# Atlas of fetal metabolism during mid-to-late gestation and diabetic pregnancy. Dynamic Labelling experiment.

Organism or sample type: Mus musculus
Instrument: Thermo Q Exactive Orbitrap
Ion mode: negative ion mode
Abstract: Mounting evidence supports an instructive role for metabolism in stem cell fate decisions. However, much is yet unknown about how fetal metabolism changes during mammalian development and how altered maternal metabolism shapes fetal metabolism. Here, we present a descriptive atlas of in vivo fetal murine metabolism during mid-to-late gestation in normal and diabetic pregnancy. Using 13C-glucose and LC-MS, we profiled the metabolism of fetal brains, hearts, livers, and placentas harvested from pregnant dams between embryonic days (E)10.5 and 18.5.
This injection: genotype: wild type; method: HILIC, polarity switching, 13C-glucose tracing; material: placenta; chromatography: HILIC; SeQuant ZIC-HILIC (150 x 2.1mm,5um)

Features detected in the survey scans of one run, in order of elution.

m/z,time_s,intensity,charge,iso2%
306.972,1433,4.0e4,-,-
462.995,1433,1.0e4,-,-
387.018,1437,9.0e3,-,-
308.972,1440,3.1e4,-,-
562.811,1440,8.3e3,-,-
379.908,1447,2.6e4,-,-
105.054,1447,7.7e3,-,-
94.982,1450,1.4e4,-,-
439.874,1453,2.0e4,-,-
131.035,1453,1.2e4,-,-
145.050,1457,2.4e4,-,-
405.904,1460,9.8e3,-,-
166.044,1463,1.3e4,-,-
303.927,1467,1.1e4,-,-
346.934,1470,1.2e4,-,-
116.024,1470,7.6e3,-,-
96.055,1477,8.9e3,-,-
145.050,1480,1.7e4,-,-
345.937,1480,8.8e3,-,-
461.856,1480,8.3e3,-,-
471.008,1480,7.7e3,-,-
80.010,1484,7.5e3,-,-
108.020,1487,1.4e4,-,-
483.881,1490,1.3e4,-,-
424.911,1494,9.2e3,-,-
310.129,1494,7.7e3,-,-
131.034,1497,1.1e4,-,-
131.035,1520,1.4e4,-,-
167.052,1524,1.9e4,-,-
193.049,1524,8.8e3,-,-
514.014,1530,7.6e3,-,-
248.972,1547,7.7e3,-,-
94.028,1551,8.5e3,-,-
166.045,1554,2.0e4,-,-
167.052,1561,1.8e4,-,-
108.020,1561,1.6e4,-,-
166.045,1577,1.7e4,-,-
167.052,1611,1.8e4,-,-
131.034,1611,9.6e3,-,-
166.046,1614,1.9e4,-,-
394.153,1634,7.7e3,-,-
125.023,1661,7.6e3,-,-
